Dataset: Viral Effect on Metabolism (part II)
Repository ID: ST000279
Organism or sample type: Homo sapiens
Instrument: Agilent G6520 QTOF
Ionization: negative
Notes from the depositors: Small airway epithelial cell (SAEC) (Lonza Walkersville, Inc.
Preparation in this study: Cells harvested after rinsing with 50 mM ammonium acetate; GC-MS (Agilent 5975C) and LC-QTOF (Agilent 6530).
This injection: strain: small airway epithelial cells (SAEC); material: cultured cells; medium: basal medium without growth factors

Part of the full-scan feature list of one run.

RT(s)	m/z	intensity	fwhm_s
1106	192.068	8.4e2	10
1106	436.280	8.4e2	11
1107	193.054	1.6e3	48
1107	186.987	1.1e3	13
1107	233.925	9.7e2	19
1108	310.901	1.1e3	21
1108	490.306	8.9e2	26
1108	474.285	8.3e2	34
1109	608.384	9.6e2	48
1109	414.252	9.3e2	40
1110	624.411	8.6e2	18
1110	359.202	8.0e2	35
1110	417.268	8.0e2	39
1110	214.913	7.6e2	31
1111	423.279	1.3e3	23
1111	132.997	1.2e3	16
1111	565.321	1.1e3	48
1111	487.282	1.0e3	18
1112	318.261	1.7e3	137
1112	477.330	1.0e3	23
1113	461.283	1.4e3	5
1113	208.934	1.0e3	21
1113	406.245	8.1e2	13
1114	132.936	1.3e3	46
1114	391.248	1.1e3	26
1115	297.201	9.5e2	50
1115	624.403	8.0e2	8
1116	143.107	1.5e3	137
1116	365.238	1.4e3	15
1116	210.917	1.3e3	13
1116	275.105	9.6e2	41
1116	330.992	9.0e2	11
1116	337.899	8.6e2	21
1116	134.970	8.1e2	13
1117	463.287	1.4e3	14
1117	278.155	9.2e2	23
1117	325.018	8.7e2	41
1117	406.249	8.4e2	31
1118	171.138	1.4e3	72
1118	286.912	1.2e3	39
1118	209.066	1.1e3	39
1118	204.916	1.1e3	8
1119	423.276	1.5e3	28
1119	1062.018	9.2e2	183
1119	291.214	9.1e2	32
1120	234.921	1.2e3	42
1120	198.955	1.2e3	77
1121	210.921	1.3e3	12
1121	591.337	1.2e3	40
1121	186.983	1.1e3	6
1121	592.330	8.5e2	31
1121	310.905	7.9e2	7
1121	1041.041	7.7e2	103
1122	474.284	7.7e2	9
1123	123.034	1.2e3	31
1123	359.196	8.5e2	7
1123	226.939	7.9e2	9
1124	188.953	1.1e3	4
1124	624.408	9.1e2	21
1125	186.988	1.1e3	7
1125	322.929	8.9e2	8
1125	253.217	8.4e2	31
1125	436.053	8.1e2	12
1126	461.287	1.4e3	13
1126	525.977	1.2e3	11
1126	244.956	1.0e3	6
1126	478.993	9.2e2	9
1126	134.046	8.7e2	12
1126	418.253	8.2e2	28
1126	439.035	8.0e2	9
1127	158.925	1.3e3	14
1127	148.963	8.7e2	13
1128	463.019	1.6e3	11
1128	209.070	1.0e3	24
1128	404.233	8.4e2	27
1129	408.010	1.7e3	11
1129	432.265	1.3e3	74
1129	391.253	1.2e3	16
1129	529.994	1.1e3	9
1129	257.925	1.0e3	44
1129	853.050	1.0e3	8
1129	132.997	8.6e2	16
1129	875.032	7.6e2	7
1130	485.964	1.3e3	12
1131	176.929	1.0e3	31
1131	263.035	8.9e2	11
1132	114.927	8.5e2	42
1132	474.278	8.2e2	7
1133	448.271	1.3e3	41
1133	475.300	1.1e3	9
1133	417.267	8.8e2	16
1134	115.076	7.6e2	11
1134	275.105	7.5e2	14
1135	210.917	1.4e3	6
1135	310.900	1.1e3	13
1135	234.923	1.1e3	9
1135	487.284	8.8e2	11
1136	364.237	1.6e3	48
1137	60.993	7.7e2	41
1140	582.398	1.7e3	6
1140	191.031	1.5e3	6
1140	432.290	1.3e3	5
1140	286.928	1.3e3	6
1140	256.252	1.1e3	6
1140	415.303	1.0e3	6
1140	208.949	9.8e2	6
1140	98.959	8.3e2	6
1140	358.896	8.0e2	6
1141	197.048	1.2e3	6
1141	187.010	9.2e2	5
1141	188.944	8.7e2	13
1141	499.303	8.4e2	6
1142	157.134	1.8e3	6
1142	174.071	1.5e3	5
1142	423.300	1.4e3	5
1142	134.981	8.2e2	6
1142	259.936	7.8e2	5
1142	78.049	7.6e2	6
1142	436.304	7.6e2	6
1143	364.257	1.6e3	6
1143	609.381	1.2e3	6
1143	257.940	1.1e3	6
1143	204.927	1.0e3	6
1143	59.019	1.0e3	6
1143	337.915	9.5e2	6
1143	184.997	8.9e2	5
1143	263.053	8.7e2	6
1143	445.311	7.7e2	5
1144	391.270	1.4e3	6
1144	132.945	1.2e3	6
1144	624.439	1.0e3	6
1144	171.149	1.0e3	6
1144	192.915	9.8e2	6
1147	448.270	1.4e3	44
1147	489.278	1.3e3	11
1148	432.265	1.2e3	62
1148	487.281	1.1e3	70
1148	261.128	8.0e2	9
1149	210.917	1.3e3	7
1149	591.334	1.2e3	65
1149	414.253	1.0e3	61
1149	329.027	8.3e2	32
1149	499.277	7.8e2	10
1150	198.953	7.9e2	6
1151	197.037	1.1e3	53
1151	192.070	1.0e3	28
1151	475.305	9.9e2	5
1151	460.307	8.2e2	25
1151	275.107	7.7e2	25
1152	233.924	1.4e3	15
1152	391.250	1.3e3	30
1152	565.324	1.1e3	27
1153	286.913	1.1e3	12
1154	592.333	9.1e2	66
1155	365.234	1.4e3	5
1155	325.020	9.0e2	28
1155	304.166	8.8e2	12
1155	272.879	8.1e2	15
1156	235.181	1.2e3	92
1156	263.037	1.1e3	4
1156	591.339	1.0e3	13
1156	191.020	1.0e3	40
1156	61.989	7.7e2	19
1157	208.934	1.3e3	16
1157	132.995	1.1e3	9
1157	417.267	9.5e2	22
1157	431.276	8.6e2	14
1157	195.033	8.1e2	40
1157	418.249	7.6e2	6
1158	204.913	1.4e3	17
1158	489.286	1.2e3	6
1158	605.995	8.8e2	14
1159	583.338	1.3e3	14
1159	474.280	8.2e2	26
1160	234.923	1.6e3	30
1160	191.018	1.2e3	6
1160	1062.017	1.1e3	22
1160	477.331	1.0e3	18
1161	209.069	9.9e2	22
1161	196.997	9.2e2	10
1161	445.283	8.8e2	10
1162	347.010	9.5e2	7
1162	608.386	8.3e2	23
1163	398.953	1.2e3	11
1163	472.987	1.2e3	11
1163	134.971	9.3e2	21
1163	625.398	8.5e2	25
1163	259.920	8.2e2	9
1165	193.054	1.6e3	44
1165	599.377	1.6e3	144
1165	352.854	8.5e2	21
1165	436.284	7.5e2	34
1166	850.127	1.3e3	11
1166	365.238	1.2e3	10
1167	176.930	1.4e3	51
1167	233.922	1.3e3	9
1167	419.277	9.5e2	11
1167	259.923	8.3e2	7
1168	263.036	9.1e2	5
1168	358.879	8.3e2	41
1169	209.068	1.2e3	41
1169	297.203	9.7e2	22
1169	424.557	8.9e2	12
1169	418.248	7.6e2	7
1170	276.222	1.6e3	65
1170	198.955	1.2e3	27
1170	489.281	1.1e3	23
1171	235.182	8.8e2	12
1171	260.918	8.2e2	35
1172	208.936	1.6e3	13
1172	583.343	1.2e3	62
1172	549.964	1.1e3	5
1172	255.023	7.8e2	23
1173	315.027	7.8e2	11
1173	359.204	7.6e2	17
1174	407.548	1.5e3	14
1174	475.299	1.1e3	33
1174	359.197	9.2e2	14
1174	234.695	8.7e2	9
1174	272.954	8.7e2	10
1175	673.063	1.3e3	12
1175	453.536	8.6e2	10
1175	423.037	8.3e2	9
1176	728.150	1.5e3	11
1176	399.099	1.1e3	11
1176	404.232	9.9e2	10
1176	461.052	9.0e2	12
1176	115.078	8.4e2	13
1177	395.548	1.2e3	14
1177	908.053	8.3e2	56
1178	332.016	1.5e3	12
1178	463.995	1.1e3	13
1178	522.951	1.0e3	10
1178	408.020	9.2e2	14
1178	687.024	8.0e2	8
1179	760.077	1.6e3	13
1179	388.544	1.6e3	10
1179	123.035	1.2e3	53
1179	404.230	1.1e3	22
1179	984.003	1.1e3	7
1179	158.926	7.8e2	13
1180	171.138	1.3e3	45
1180	115.076	1.0e3	14
1180	666.045	1.0e3	12
1180	336.026	9.6e2	12
1180	538.325	8.4e2	44
1181	814.070	1.7e3	12
1181	440.870	7.7e2	40
1182	378.526	1.2e3	10
1183	473.284	1.7e3	16
1183	780.029	1.2e3	52
1184	132.996	1.1e3	38
1185	257.926	1.0e3	14
1185	325.022	9.7e2	10
1185	430.965	8.7e2	7
1186	234.921	1.4e3	14
1186	168.968	7.5e2	8
1187	419.271	9.8e2	71
1187	291.217	8.4e2	8
1188	210.919	1.6e3	45
1188	422.984	1.2e3	12
1188	782.035	1.1e3	8
1189	423.276	1.7e3	208
1189	463.294	1.4e3	25
1189	782.042	1.1e3	13
1189	477.333	8.6e2	9
1190	249.024	1.5e3	10
1190	636.015	1.1e3	8
1190	137.935	8.8e2	15
1190	499.269	8.5e2	11
1190	474.283	8.5e2	25
1190	420.257	8.4e2	15
1190	205.054	8.2e2	51
1191	372.039	1.7e3	10
1192	175.162	1.0e3	74
1192	274.881	8.0e2	55
1194	391.253	1.1e3	35
1194	293.888	7.7e2	12
1195	233.924	1.7e3	45
1195	365.231	1.3e3	13
1195	291.214	1.0e3	34
1195	389.268	7.7e2	13
1196	173.078	8.4e2	31
1197	448.272	1.1e3	21
1197	337.897	1.0e3	52
1197	196.992	9.5e2	28
1197	261.126	7.8e2	13
1198	406.250	7.7e2	27
1199	325.019	8.8e2	8
1199	445.287	8.1e2	15
1201	297.202	1.1e3	43
1202	347.211	1.1e3	117
1202	188.942	9.0e2	22
1203	186.981	1.3e3	28
1203	204.913	1.3e3	69
1203	214.914	1.0e3	50
1204	418.251	9.4e2	47
1204	477.329	9.3e2	13
1204	116.999	7.6e2	19
1205	281.249	7.8e2	10
1205	271.022	7.8e2	16
1206	174.059	1.5e3	84
1206	436.285	7.8e2	46
1207	325.024	8.0e2	9
1208	409.279	1.1e3	174
1208	499.275	8.0e2	8
1208	232.178	7.7e2	52
1209	301.234	8.7e2	47
1209	255.021	8.0e2	16
1211	475.302	1.1e3	36
1211	202.053	7.8e2	58
1212	489.279	1.1e3	11
1212	288.910	9.2e2	16
1212	176.980	8.9e2	9
1212	275.105	8.9e2	45
1212	440.873	8.6e2	27
1212	431.275	8.1e2	37
1213	338.986	1.2e3	8
1213	184.986	1.1e3	13
1213	304.168	9.4e2	28
1214	253.217	9.6e2	32
1214	197.039	7.7e2	7
1216	358.878	8.4e2	23
1216	440.868	8.2e2	14
1216	477.329	7.7e2	6
1217	608.380	1.2e3	43
1217	325.019	8.5e2	21
1218	432.263	1.1e3	8
1218	274.878	9.4e2	10
1218	475.295	8.1e2	11
1219	448.270	1.1e3	62
1219	192.071	9.6e2	9
1219	196.995	8.1e2	16
1219	197.036	7.7e2	12
1220	233.924	1.6e3	41
1221	347.215	9.1e2	8
1222	123.034	1.2e3	130
1222	592.330	8.1e2	22
1224	391.247	1.1e3	24
1224	263.039	7.9e2	21
1225	445.291	8.6e2	20
1225	304.171	8.5e2	8
1226	132.997	1.1e3	105
1227	134.047	1.3e3	12
1227	134.971	1.2e3	78
1227	263.473	1.1e3	9
1227	291.095	7.8e2	10
1227	538.329	7.7e2	17
1228	587.973	1.4e3	14
1228	417.529	1.3e3	10
1228	227.203	9.7e2	17
1229	338.896	9.3e2	78
1229	448.000	9.1e2	15
1229	460.307	8.8e2	57
1229	214.913	8.8e2	11
1229	605.996	8.3e2	78
1229	192.068	7.9e2	15
1230	565.932	1.4e3	15
1230	427.026	9.9e2	7
1230	304.168	9.1e2	8
1230	263.476	8.3e2	13
1231	158.926	1.2e3	12
1231	814.090	1.1e3	11
1231	253.070	8.2e2	16
1234	176.930	1.5e3	72
1234	432.262	1.1e3	18
1234	565.318	9.4e2	14
1235	112.986	8.5e2	29
1235	404.231	8.1e2	69
1235	499.275	7.7e2	21
1235	297.030	7.6e2	24
1236	638.029	1.5e3	101
1236	196.992	9.8e2	11
1236	474.285	8.9e2	14
1236	418.251	7.8e2	20
1237	463.288	1.2e3	25
1237	275.107	9.1e2	5
1238	338.989	8.2e2	8
1239	94.981	8.1e2	49
1239	197.036	7.9e2	13
1240	294.890	9.5e2	40
1241	288.913	9.0e2	22
1242	263.036	1.0e3	10
1242	274.882	1.0e3	25
1242	475.301	9.7e2	13
1243	609.350	1.3e3	184
1243	591.330	1.2e3	9
1243	175.162	1.1e3	23
1243	487.278	7.9e2	23
1244	275.103	8.0e2	10
1244	370.867	7.7e2	39
1245	365.231	1.3e3	15
1245	461.285	1.2e3	19
1245	304.170	8.2e2	25
1245	414.252	7.6e2	98
1246	364.238	1.4e3	111
1246	297.202	1.0e3	54
1246	445.283	7.8e2	22
1247	171.139	1.2e3	81
1247	608.384	8.5e2	64
